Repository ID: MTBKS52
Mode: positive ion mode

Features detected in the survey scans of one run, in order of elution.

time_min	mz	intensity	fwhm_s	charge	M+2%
8.77	145.000	6.0e0	4	-	-
8.77	274.276	5.1e0	6	-	-
8.78	156.971	2.5e1	6	-	-
8.79	111.524	3.1e1	8	-	-
8.79	153.976	1.2e1	5	-	-
8.79	144.988	1.1e1	4	-	-
8.79	112.959	7.1e0	4	-	-
8.79	159.973	2.8e1	5	-	-
8.80	158.003	3.1e1	6	-	-
8.82	100.012	1.1e1	7	-	-
8.82	144.977	7.1e0	3	-	-
8.85	142.974	1.4e1	6	-	-
8.85	114.956	3.2e0	5	-	-
8.85	113.968	3.8e1	4	-	-
8.86	182.973	3.1e1	4	-	-
8.86	130.001	1.4e1	8	-	-
8.87	184.987	5.4e1	3	-	-
8.87	110.527	7.1e0	5	-	-
8.88	410.776	4.1e0	5	-	-
8.89	100.525	1.2e1	5	-	-
8.90	111.521	3.0e1	3	-	-
8.90	100.510	3.1e1	13	-	-
8.91	113.018	2.2e1	6	-	-
8.92	112.511	1.1e1	3	-	-
8.93	119.048	3.0e0	3	-	-
8.97	143.959	2.0e1	4	-	-
8.97	115.965	9.1e0	6	-	-
9.00	176.990	1.5e1	3	-	-
9.01	102.033	1.9e1	2	-	-
9.01	153.966	1.2e1	6	-	-
9.02	112.515	1.4e1	3	-	-
9.02	114.975	1.2e1	5	-	-
9.03	433.245	2.2e1	5	-	-
9.03	101.073	1.6e1	11	-	-
9.03	101.037	1.0e1	3	-	-
9.04	111.523	3.0e1	8	-	-
9.05	267.118	2.7e1	4	-	-
9.05	105.066	2.4e1	3	-	-
9.05	113.018	2.1e1	5	-	-
9.06	117.924	7.1e0	6	-	-
